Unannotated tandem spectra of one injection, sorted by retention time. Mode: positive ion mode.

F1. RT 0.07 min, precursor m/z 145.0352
145.035 / 2.0; 123.022 / 1.5; 122.019 / 100.0; 121.966 / 4.7; 120.981 / 4.4
102.970 / 4.7; 97.008 / 11.8; 85.963 / 1.1; 84.960 / 22.5; 78.997 / 1.3

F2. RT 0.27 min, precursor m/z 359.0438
359.044 / 100.0; 301.038 / 12.4; 287.059 / 16.8; 269.048 / 55.0; 257.048 / 8.9
255.033 / 8.5; 204.024 / 13.1; 199.990 / 17.4; 132.003 / 9.5; 62.982 / 8.8

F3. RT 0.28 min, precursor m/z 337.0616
337.062 / 100.0; 279.056 / 16.6; 247.066 / 6.1; 217.056 / 7.2; 204.024 / 27.5
203.077 / 13.2; 175.045 / 8.9; 146.019 / 6.3; 138.052 / 6.6; 132.003 / 15.8

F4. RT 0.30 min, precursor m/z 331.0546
331.053 / 100.0; 305.065 / 6.2; 287.055 / 21.1; 269.044 / 7.8; 261.076 / 3.3
243.065 / 15.2; 225.055 / 14.0; 217.086 / 3.0; 199.075 / 5.1; 56.965 / 10.8

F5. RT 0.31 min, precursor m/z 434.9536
434.955 / 100.0; 399.000 / 3.8; 398.003 / 3.4; 396.999 / 30.2; 166.992 / 3.0
125.989 / 2.9; 114.893 / 4.8; 112.896 / 12.6

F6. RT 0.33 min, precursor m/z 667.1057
376.018 / 5.0; 375.015 / 100.0; 353.035 / 2.7; 331.054 / 17.2; 331.021 / 1.1
316.082 / 2.6; 315.079 / 57.1; 303.031 / 1.3; 285.023 / 2.4; 182.042 / 1.5

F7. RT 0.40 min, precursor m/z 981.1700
785.356 / 7.5; 396.995 / 10.6; 353.035 / 33.7; 316.083 / 7.5; 315.079 / 100.0
313.252 / 7.6; 240.015 / 8.3; 71.053 / 6.3

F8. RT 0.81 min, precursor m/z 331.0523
331.051 / 98.7; 305.065 / 34.6; 287.055 / 100.0; 269.044 / 37.3; 261.076 / 15.1
243.065 / 67.2; 225.055 / 60.5; 199.075 / 24.1; 164.023 / 14.0; 56.965 / 45.0

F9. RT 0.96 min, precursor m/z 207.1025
190.077 / 18.6; 189.074 / 100.0; 175.031 / 22.0; 160.095 / 9.1; 149.060 / 6.7
148.066 / 10.0; 147.063 / 77.2; 146.060 / 26.6; 145.084 / 7.9; 133.085 / 6.1

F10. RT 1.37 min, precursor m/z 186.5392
175.031 / 100.0; 166.026 / 24.8; 152.028 / 6.7; 148.044 / 7.6; 139.039 / 53.7
108.039 / 5.4; 88.022 / 30.2; 84.959 / 10.0; 56.965 / 9.5

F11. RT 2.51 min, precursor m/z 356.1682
356.169 / 100.0; 154.329 / 3.0; 67.244 / 2.7; 63.321 / 2.7; 61.378 / 2.4
50.475 / 2.4

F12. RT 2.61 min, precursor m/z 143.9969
122.019 / 51.6; 121.966 / 1.2; 120.981 / 9.2; 120.024 / 38.9; 102.970 / 25.0
102.013 / 3.6; 97.008 / 15.4; 84.960 / 100.0; 78.997 / 1.5; 56.965 / 3.0

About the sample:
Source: Homo sapiens
Acquired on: Q Exactive
Preparation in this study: Plasma extracted with methanol-water (4:1) with sulfa-drug internal standards; reverse-phase C18 LC-MS/MS on Q Exactive, positive electrospray.
Study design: Human blood plasma metabolomics from healthy volunteers studied under sleep conditions: baseline versus sleep-deprived/restricted (SCD) across two visits. Plasma was sampled at several times of day.
Extract: methanol-water (4:1)
Material: blood plasma
Time: Visit1
Clinical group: sleep deprivation
Method: C18 positive mode Q Exactive
Sampling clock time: 23:15
Study: ONR Primary - Human-Plasma
Accession: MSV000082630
